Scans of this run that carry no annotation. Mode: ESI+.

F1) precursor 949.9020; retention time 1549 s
399.374 [34]; 605.893 [100]; 890.744 [13]

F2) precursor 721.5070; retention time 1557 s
184.081 [20]; 338.274 [5]; 340.380 [4]; 397.381 [20]; 421.369 [6]; 434.911 [5]; 437.359 [5]; 464.454 [6]; 469.297 [8]; 549.495 [5]; 580.231 [4]; 595.441 [100]; 597.455 [6]; 623.638 [12]; 647.513 [5]; 661.429 [9]; 663.528 [12]; 676.709 [5]; 681.763 [6]; 702.825 [14]; 703.750 [31]; 704.561 [10]

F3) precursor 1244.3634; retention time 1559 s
804.620 [31]; 896.889 [26]; 897.714 [29]; 906.124 [37]; 907.727 [31]; 922.809 [46]; 923.709 [75]; 924.761 [50]; 943.734 [23]; 966.025 [24]; 977.705 [26]; 1006.743 [31]; 1160.492 [53]; 1164.458 [46]; 1185.968 [70]; 1199.449 [48]; 1209.049 [43]; 1223.763 [64]; 1225.905 [74]; 1227.104 [99]; 1228.148 [100]; 1235.941 [50]

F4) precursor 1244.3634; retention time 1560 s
523.328 [11]; 621.402 [10]; 847.680 [12]; 896.749 [24]; 904.686 [16]; 905.553 [19]; 923.396 [18]; 977.023 [15]; 1014.629 [19]; 1104.050 [14]; 1110.150 [14]; 1111.560 [17]; 1161.662 [12]; 1170.818 [13]; 1176.187 [16]; 1183.952 [32]; 1185.027 [14]; 1209.028 [14]; 1215.056 [12]; 1224.907 [23]; 1226.010 [85]; 1227.023 [100]

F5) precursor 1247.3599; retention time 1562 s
576.480 [29]; 637.649 [36]; 657.407 [42]; 670.622 [32]; 685.604 [27]; 745.677 [25]; 897.723 [29]; 903.600 [47]; 905.013 [64]; 908.306 [32]; 938.961 [26]; 942.568 [24]; 976.347 [28]; 1160.912 [26]; 1165.119 [28]; 1179.861 [31]; 1189.125 [35]; 1193.107 [31]; 1195.143 [76]; 1227.266 [33]; 1228.997 [85]; 1230.321 [100]

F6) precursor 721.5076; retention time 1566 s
184.058 [5]; 366.453 [4]; 397.311 [7]; 437.269 [5]; 469.305 [11]; 595.318 [100]; 639.652 [4]; 661.544 [7]; 663.568 [7]; 685.461 [5]; 702.773 [9]; 703.675 [6]

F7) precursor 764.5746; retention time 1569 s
465.414 [53]; 493.454 [100]; 495.443 [7]; 519.439 [19]; 521.499 [31]; 547.514 [47]; 575.537 [39]; 603.578 [7]; 745.582 [16]; 746.665 [19]; 747.746 [18]

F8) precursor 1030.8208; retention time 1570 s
479.697 [2]; 504.340 [5]; 732.670 [2]; 748.802 [6]; 766.718 [20]; 847.884 [5]; 851.780 [2]; 900.775 [3]; 935.510 [2]; 941.725 [2]; 948.828 [22]; 962.942 [5]; 970.743 [7]; 971.712 [9]; 972.794 [18]; 983.836 [3]; 988.609 [4]; 1000.883 [5]; 1011.855 [6]; 1012.729 [4]; 1013.602 [4]; 1030.817 [100]

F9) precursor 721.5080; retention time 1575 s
184.085 [9]; 364.312 [8]; 397.294 [7]; 437.300 [7]; 469.404 [11]; 595.334 [100]; 623.606 [5]; 636.259 [5]; 661.548 [6]; 662.729 [4]; 663.612 [5]; 703.100 [13]; 703.824 [8]

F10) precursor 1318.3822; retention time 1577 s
800.425 [19]; 1042.696 [6]; 1069.449 [19]; 1193.530 [27]; 1251.140 [31]; 1258.721 [46]; 1269.946 [35]; 1274.106 [6]; 1301.208 [41]; 1302.196 [100]

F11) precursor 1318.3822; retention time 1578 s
526.670 [29]; 591.408 [12]; 882.279 [14]; 914.930 [24]; 939.745 [20]; 946.655 [65]; 1010.716 [25]; 1012.080 [4]; 1060.096 [14]; 1105.516 [27]; 1259.193 [20]; 1260.758 [11]; 1274.607 [19]; 1300.065 [100]

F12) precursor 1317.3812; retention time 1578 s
703.396 [5]; 759.500 [6]; 939.960 [10]; 942.898 [8]; 956.931 [19]; 1034.813 [6]; 1072.184 [17]; 1075.214 [11]; 1143.103 [12]; 1171.356 [14]; 1180.207 [7]; 1221.691 [4]; 1227.230 [13]; 1239.025 [6]; 1255.291 [9]; 1257.770 [20]; 1263.197 [9]; 1281.415 [8]; 1285.117 [11]; 1299.121 [100]; 1315.751 [11]

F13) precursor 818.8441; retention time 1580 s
551.461 [69]; 552.140 [100]; 605.637 [20]

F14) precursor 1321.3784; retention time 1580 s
441.818 [9]; 710.563 [8]; 766.724 [27]; 953.571 [47]; 1037.169 [21]; 1190.561 [8]; 1201.239 [36]; 1207.558 [26]; 1249.680 [39]; 1261.068 [22]; 1262.092 [100]; 1265.975 [11]; 1268.763 [48]; 1273.241 [9]; 1274.223 [30]; 1274.909 [42]; 1285.718 [91]; 1288.968 [16]; 1302.839 [96]; 1303.674 [34]; 1304.332 [60]; 1306.723 [46]

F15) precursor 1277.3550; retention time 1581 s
281.045 [30]; 283.090 [23]; 325.044 [21]; 327.093 [13]; 341.082 [19]; 342.053 [19]; 342.958 [15]; 355.087 [100]; 356.156 [16]; 429.096 [49]; 430.109 [43]; 431.070 [12]; 503.179 [37]; 504.186 [11]; 1022.040 [11]; 1196.219 [18]; 1218.098 [23]; 1219.704 [21]; 1220.607 [14]; 1242.971 [18]; 1260.060 [41]; 1261.016 [26]

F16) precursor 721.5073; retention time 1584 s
184.104 [36]; 338.398 [10]; 364.401 [17]; 365.300 [17]; 366.411 [16]; 397.369 [21]; 437.215 [19]; 468.738 [8]; 469.396 [12]; 577.618 [8]; 595.419 [100]; 597.676 [7]; 608.612 [8]; 623.573 [10]; 636.457 [10]; 639.302 [19]; 661.384 [21]; 663.355 [19]; 703.003 [19]; 703.766 [41]; 704.430 [9]; 719.986 [12]

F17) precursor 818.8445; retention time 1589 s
551.694 [100]; 552.307 [48]; 605.656 [13]

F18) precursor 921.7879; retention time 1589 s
367.352 [27]; 369.436 [39]; 574.625 [38]; 606.918 [44]; 607.721 [76]; 611.598 [42]; 617.477 [23]; 619.473 [51]; 637.585 [23]; 639.510 [65]; 667.828 [30]; 671.639 [44]; 693.613 [36]; 695.528 [24]; 738.886 [25]; 789.801 [63]; 805.751 [91]; 823.724 [24]; 861.808 [59]; 862.819 [39]; 903.711 [87]; 904.751 [100]

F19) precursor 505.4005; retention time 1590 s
240.256 [17]; 253.076 [52]; 317.315 [10]; 329.377 [22]; 362.907 [14]; 365.323 [13]; 371.458 [10]; 377.414 [13]; 387.298 [14]; 389.279 [10]; 405.499 [14]; 417.397 [11]; 423.225 [15]; 433.478 [11]; 437.111 [38]; 445.423 [32]; 447.322 [15]; 463.673 [15]; 471.342 [12]; 487.546 [100]; 488.501 [73]; 496.947 [21]

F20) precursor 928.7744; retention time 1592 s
478.404 [5]; 618.534 [4]; 627.675 [4]; 643.729 [14]; 644.745 [9]; 645.667 [12]; 646.703 [9]; 671.756 [8]; 672.722 [6]; 690.633 [13]; 796.797 [13]; 868.728 [9]; 869.787 [6]; 910.839 [100]; 911.832 [18]

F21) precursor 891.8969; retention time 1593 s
268.300 [7]; 338.306 [14]; 341.353 [100]; 605.599 [74]; 891.898 [4]

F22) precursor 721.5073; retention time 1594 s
184.114 [60]; 338.362 [48]; 368.393 [30]; 387.373 [18]; 441.420 [24]; 453.653 [28]; 557.365 [19]; 580.766 [23]; 581.668 [40]; 597.569 [35]; 623.658 [38]; 636.603 [19]; 639.271 [50]; 661.992 [28]; 662.643 [22]; 663.590 [28]; 677.904 [26]; 684.812 [35]; 685.986 [25]; 702.825 [71]; 703.780 [100]; 704.606 [35]

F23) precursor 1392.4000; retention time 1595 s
677.501 [20]; 830.517 [46]; 976.757 [51]; 1119.451 [24]; 1121.037 [23]; 1303.511 [22]; 1333.081 [59]; 1336.954 [17]; 1357.997 [100]; 1375.208 [43]; 1376.136 [79]

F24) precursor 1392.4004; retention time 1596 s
826.464 [34]; 1094.635 [15]; 1150.383 [48]; 1260.299 [81]; 1329.750 [11]; 1363.380 [11]; 1367.189 [11]; 1372.301 [11]; 1374.586 [100]; 1375.486 [10]

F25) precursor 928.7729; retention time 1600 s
323.243 [2]; 504.441 [2]; 522.491 [2]; 628.858 [4]; 643.686 [8]; 644.650 [4]; 645.534 [5]; 646.607 [4]; 647.508 [3]; 664.613 [7]; 671.677 [2]; 672.636 [3]; 690.557 [1]; 796.698 [3]; 868.111 [2]; 868.833 [4]; 870.656 [2]; 882.820 [2]; 910.097 [4]; 910.731 [25]; 911.611 [7]; 928.778 [100]

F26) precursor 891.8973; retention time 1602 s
268.300 [7]; 338.306 [15]; 341.353 [100]; 605.599 [72]; 891.898 [4]

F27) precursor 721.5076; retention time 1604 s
184.123 [50]; 324.202 [23]; 339.356 [15]; 342.375 [32]; 356.406 [25]; 366.416 [13]; 382.367 [16]; 383.303 [22]; 396.456 [12]; 397.371 [33]; 465.486 [20]; 519.429 [13]; 575.609 [17]; 581.814 [12]; 625.705 [13]; 639.496 [12]; 661.679 [43]; 662.625 [16]; 663.621 [34]; 684.773 [12]; 702.799 [85]; 703.890 [100]

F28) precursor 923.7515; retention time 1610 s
99.973 [31]; 136.130 [33]; 324.061 [34]; 466.499 [34]; 595.474 [100]; 671.512 [59]; 781.062 [48]; 844.395 [33]

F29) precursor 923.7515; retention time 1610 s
573.574 [7]; 595.509 [100]; 601.317 [14]; 605.487 [8]; 617.423 [10]; 619.407 [14]; 621.636 [12]; 625.645 [8]; 639.314 [7]; 641.479 [56]; 643.549 [11]; 645.546 [25]; 667.684 [45]; 671.529 [91]; 677.666 [8]; 695.735 [15]; 863.772 [20]; 864.824 [23]; 865.812 [8]; 881.183 [7]; 906.127 [8]; 906.869 [15]

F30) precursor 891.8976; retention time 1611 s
268.300 [7]; 338.306 [15]; 341.353 [100]; 605.599 [72]

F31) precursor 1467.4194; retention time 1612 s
590.479 [9]; 848.553 [9]; 849.502 [20]; 863.259 [26]; 875.632 [48]; 889.665 [20]; 903.584 [100]; 1082.037 [21]; 1185.996 [14]; 1191.727 [28]; 1211.744 [48]; 1213.854 [14]; 1401.133 [31]; 1422.320 [11]; 1423.439 [36]

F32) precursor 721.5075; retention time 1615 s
184.114 [33]; 324.987 [15]; 364.424 [15]; 365.433 [29]; 435.271 [15]; 437.296 [22]; 441.268 [15]; 448.912 [16]; 463.404 [15]; 591.460 [15]; 592.920 [16]; 595.331 [15]; 597.498 [23]; 602.931 [15]; 623.435 [18]; 661.509 [39]; 662.592 [15]; 663.551 [46]; 677.937 [14]; 692.884 [15]; 702.715 [83]; 703.847 [100]

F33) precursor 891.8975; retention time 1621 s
268.301 [6]; 338.306 [14]; 341.353 [100]; 605.600 [75]; 891.899 [5]

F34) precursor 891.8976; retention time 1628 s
268.300 [7]; 338.306 [15]; 341.353 [100]; 605.599 [72]

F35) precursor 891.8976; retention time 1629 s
268.287 [6]; 605.686 [100]; 606.292 [42]

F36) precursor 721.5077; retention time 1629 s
184.103 [76]; 340.694 [34]; 364.411 [51]; 366.446 [19]; 397.227 [40]; 457.439 [22]; 580.505 [23]; 597.725 [20]; 623.653 [37]; 636.674 [31]; 639.270 [22]; 645.544 [38]; 660.485 [31]; 661.296 [68]; 663.521 [40]; 674.723 [18]; 677.574 [21]; 686.141 [18]; 702.805 [100]; 703.762 [100]; 704.584 [20]; 712.769 [20]

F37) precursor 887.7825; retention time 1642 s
123.918 [60]; 129.067 [69]; 132.891 [68]; 136.832 [61]; 148.047 [72]; 162.857 [59]; 184.074 [100]; 198.903 [78]; 232.845 [90]; 323.043 [64]; 337.324 [73]; 361.921 [70]; 394.657 [68]; 437.155 [78]; 468.823 [65]; 529.280 [71]; 602.531 [68]; 677.407 [68]; 733.627 [71]; 742.892 [72]; 764.658 [80]; 851.357 [94]

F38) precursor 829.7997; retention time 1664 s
523.808 [70]; 569.947 [13]; 570.948 [100]; 812.804 [5]

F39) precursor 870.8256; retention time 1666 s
306.091 [24]; 312.303 [20]; 321.332 [33]; 421.512 [28]; 551.649 [75]; 556.748 [31]; 569.672 [38]; 579.697 [24]; 583.644 [24]; 587.433 [54]; 597.600 [66]; 601.618 [33]; 603.754 [65]; 615.697 [47]; 617.513 [60]; 625.778 [26]; 693.930 [29]; 733.603 [19]; 744.766 [82]; 812.801 [67]; 852.822 [100]; 853.792 [39]

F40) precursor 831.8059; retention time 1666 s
95.086 [5]; 225.222 [7]; 226.226 [5]; 272.297 [5]; 273.301 [5]; 523.475 [13]; 524.477 [35]; 525.480 [32]; 570.548 [23]; 571.552 [82]; 572.555 [100]

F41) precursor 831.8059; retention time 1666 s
523.553 [10]; 524.566 [27]; 525.600 [23]; 570.687 [34]; 571.636 [100]; 572.617 [94]; 573.277 [5]; 575.648 [7]; 813.905 [4]; 814.849 [8]

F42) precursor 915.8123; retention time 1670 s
128.162 [32]; 144.012 [30]; 202.054 [33]; 204.930 [32]; 214.213 [32]; 333.853 [41]; 341.354 [100]; 351.227 [54]; 394.044 [34]; 612.262 [33]; 616.500 [31]; 629.600 [69]; 736.914 [34]; 778.298 [32]

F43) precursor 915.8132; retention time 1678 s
100.024 [19]; 136.011 [19]; 152.918 [17]; 279.159 [19]; 333.989 [29]; 341.355 [100]; 406.156 [17]; 423.464 [19]; 453.903 [20]; 472.054 [17]; 474.748 [20]; 563.336 [18]; 629.599 [59]; 681.420 [21]; 696.028 [33]

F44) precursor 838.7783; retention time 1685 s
524.519 [5]; 536.488 [6]; 537.561 [18]; 538.575 [36]; 539.570 [34]; 549.561 [7]; 550.581 [19]; 551.572 [24]; 552.573 [38]; 553.672 [35]; 563.568 [31]; 564.588 [100]; 565.582 [92]; 566.564 [15]; 567.565 [12]; 577.698 [11]; 578.620 [35]; 579.646 [29]; 592.605 [12]; 593.620 [15]; 820.753 [9]; 821.768 [14]

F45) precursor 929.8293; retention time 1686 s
553.593 [6]; 579.680 [5]; 581.605 [5]; 601.579 [29]; 605.652 [8]; 606.683 [7]; 607.611 [8]; 608.582 [7]; 627.697 [11]; 628.709 [9]; 629.695 [6]; 630.675 [5]; 645.604 [25]; 647.620 [5]; 654.686 [7]; 655.787 [16]; 656.753 [9]; 673.573 [34]; 894.962 [8]; 911.890 [10]; 912.875 [88]; 929.820 [100]

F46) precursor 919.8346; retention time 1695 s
329.280 [21]; 578.353 [8]; 587.496 [24]; 591.760 [38]; 599.508 [28]; 601.617 [8]; 605.738 [13]; 613.475 [22]; 623.701 [16]; 625.589 [18]; 627.375 [20]; 632.811 [12]; 633.826 [67]; 635.577 [86]; 637.504 [90]; 641.489 [29]; 649.529 [55]; 663.569 [100]; 677.520 [14]; 872.195 [14]; 893.779 [9]; 902.527 [13]

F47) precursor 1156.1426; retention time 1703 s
268.301 [9]; 338.306 [23]; 339.310 [5]; 605.600 [100]; 606.603 [49]

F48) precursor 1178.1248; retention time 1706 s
840.989 [75]; 1160.394 [84]; 1161.333 [100]

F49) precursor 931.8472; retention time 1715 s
603.582 [30]; 604.592 [54]; 631.665 [43]; 632.627 [100]; 914.843 [45]

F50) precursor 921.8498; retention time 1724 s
317.250 [8]; 341.406 [19]; 343.202 [6]; 507.768 [9]; 563.600 [27]; 583.729 [6]; 591.791 [9]; 594.569 [11]; 599.516 [8]; 601.558 [11]; 621.625 [14]; 622.644 [7]; 633.653 [9]; 635.796 [14]; 636.588 [6]; 637.529 [12]; 639.743 [37]; 651.669 [11]; 655.762 [7]; 658.678 [7]; 903.789 [13]; 921.858 [100]

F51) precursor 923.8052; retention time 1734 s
585.536 [5]; 591.592 [2]; 599.516 [9]; 605.578 [5]; 611.554 [5]; 613.543 [21]; 617.657 [5]; 619.573 [6]; 625.543 [9]; 627.566 [39]; 639.562 [45]; 641.568 [55]; 645.659 [3]; 653.556 [12]; 655.584 [7]; 667.587 [17]; 923.814 [100]

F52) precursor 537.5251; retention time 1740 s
113.139 [16]; 127.062 [18]; 137.155 [9]; 141.146 [24]; 155.122 [24]; 169.219 [20]; 183.209 [10]; 225.203 [36]; 239.202 [15]; 253.253 [5]; 257.240 [9]; 263.235 [28]; 280.161 [6]; 281.256 [100]; 282.284 [9]; 297.353 [47]; 519.814 [12]; 537.530 [15]

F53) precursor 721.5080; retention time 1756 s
183.986 [43]; 312.182 [18]; 353.227 [22]; 437.006 [26]; 443.271 [20]; 466.035 [20]; 482.752 [18]; 512.037 [26]; 533.538 [42]; 593.479 [25]; 605.275 [31]; 613.673 [19]; 615.495 [19]; 638.730 [21]; 661.269 [48]; 662.225 [26]; 663.452 [97]; 665.611 [57]; 675.480 [36]; 702.789 [100]; 703.600 [80]; 704.428 [23]

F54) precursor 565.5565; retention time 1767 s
109.087 [5]; 125.133 [6]; 137.070 [7]; 151.137 [9]; 165.160 [9]; 169.139 [40]; 183.191 [37]; 197.244 [15]; 221.178 [8]; 225.254 [18]; 239.259 [14]; 253.303 [50]; 257.304 [16]; 281.246 [78]; 282.349 [10]; 291.342 [49]; 297.338 [58]; 309.268 [100]; 325.346 [31]; 483.350 [6]; 505.382 [4]; 547.514 [16]

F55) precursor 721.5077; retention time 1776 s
184.136 [91]; 353.237 [41]; 366.374 [20]; 397.311 [38]; 411.403 [22]; 437.433 [24]; 445.210 [28]; 449.702 [38]; 477.113 [19]; 630.999 [20]; 636.619 [19]; 639.208 [36]; 639.817 [27]; 647.292 [50]; 661.364 [100]; 662.044 [19]; 663.544 [40]; 664.536 [22]; 685.891 [23]; 693.116 [42]; 702.855 [72]; 703.623 [96]

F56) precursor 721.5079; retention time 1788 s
184.211 [53]; 397.425 [41]; 414.958 [30]; 437.477 [14]; 493.461 [20]; 533.367 [25]; 555.634 [16]; 576.538 [14]; 580.637 [31]; 581.331 [18]; 603.546 [22]; 608.752 [16]; 639.336 [29]; 653.347 [58]; 659.707 [21]; 660.705 [24]; 663.207 [40]; 700.282 [15]; 703.124 [78]; 703.886 [100]; 704.818 [21]; 709.843 [16]

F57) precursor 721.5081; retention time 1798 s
184.081 [30]; 240.298 [20]; 315.027 [26]; 364.362 [34]; 397.389 [59]; 450.263 [24]; 465.295 [15]; 553.900 [19]; 583.823 [17]; 598.471 [31]; 603.076 [18]; 621.524 [24]; 623.715 [25]; 636.473 [19]; 639.396 [43]; 649.872 [27]; 661.829 [54]; 663.514 [83]; 677.567 [30]; 702.732 [84]; 703.818 [100]; 704.595 [24]

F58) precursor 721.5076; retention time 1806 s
184.077 [54]; 313.077 [19]; 338.781 [15]; 353.211 [34]; 397.342 [70]; 569.417 [16]; 580.620 [17]; 621.266 [24]; 623.527 [32]; 636.494 [64]; 638.692 [25]; 639.437 [38]; 644.187 [15]; 648.427 [16]; 653.237 [22]; 660.982 [60]; 661.615 [53]; 663.633 [100]; 697.068 [24]; 702.888 [29]; 703.655 [25]; 704.487 [18]

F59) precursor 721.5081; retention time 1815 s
184.116 [56]; 364.339 [18]; 397.304 [32]; 413.376 [21]; 443.335 [26]; 465.257 [27]; 479.331 [37]; 557.091 [29]; 574.537 [32]; 576.669 [25]; 595.251 [26]; 636.173 [47]; 637.402 [18]; 639.052 [57]; 653.286 [42]; 661.479 [100]; 662.743 [20]; 663.523 [95]; 675.246 [43]; 702.783 [100]; 703.571 [69]; 704.791 [28]

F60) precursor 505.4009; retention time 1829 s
253.078 [49]; 285.236 [13]; 329.309 [19]; 333.674 [19]; 341.299 [27]; 363.324 [19]; 364.808 [11]; 369.209 [13]; 387.337 [11]; 420.315 [15]; 423.019 [77]; 433.680 [27]; 437.216 [38]; 444.498 [12]; 445.425 [38]; 447.196 [65]; 449.161 [15]; 459.262 [13]; 486.469 [14]; 487.525 [100]; 488.494 [38]; 496.895 [16]

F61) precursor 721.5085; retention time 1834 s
184.068 [17]; 386.267 [20]; 397.365 [50]; 513.137 [15]; 527.576 [26]; 533.483 [25]; 536.556 [19]; 562.491 [18]; 571.279 [49]; 580.612 [16]; 590.605 [24]; 636.276 [41]; 638.239 [19]; 639.351 [70]; 649.509 [21]; 653.265 [20]; 661.382 [55]; 663.272 [100]; 664.218 [27]; 675.675 [22]; 702.341 [17]; 703.701 [64]

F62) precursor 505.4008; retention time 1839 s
253.176 [24]; 269.063 [18]; 355.144 [19]; 362.293 [15]; 365.251 [16]; 369.039 [14]; 371.264 [17]; 417.506 [16]; 420.273 [20]; 421.265 [27]; 423.260 [67]; 437.102 [29]; 444.482 [23]; 445.314 [66]; 447.087 [100]; 449.353 [30]; 460.547 [14]; 486.556 [28]; 487.480 [81]; 488.419 [72]; 496.096 [18]; 497.067 [36]

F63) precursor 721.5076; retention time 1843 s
184.063 [18]; 291.342 [16]; 351.213 [26]; 397.219 [23]; 415.064 [35]; 557.165 [20]; 581.326 [18]; 597.471 [21]; 601.648 [23]; 635.463 [38]; 636.543 [39]; 638.480 [40]; 639.272 [100]; 653.121 [36]; 660.995 [28]; 661.918 [18]; 663.291 [64]; 679.460 [21]; 702.606 [42]; 703.721 [89]; 704.413 [28]; 706.193 [17]

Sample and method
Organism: Homo sapiens
Mass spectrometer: LTQ Orbitrap Velos
Study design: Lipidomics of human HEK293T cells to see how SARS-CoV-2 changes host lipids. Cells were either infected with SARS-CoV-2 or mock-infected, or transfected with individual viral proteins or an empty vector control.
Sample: time: 48 h; treatment: viral protein NSP1 plasmid; material: cells; strain: HEK293T
Title: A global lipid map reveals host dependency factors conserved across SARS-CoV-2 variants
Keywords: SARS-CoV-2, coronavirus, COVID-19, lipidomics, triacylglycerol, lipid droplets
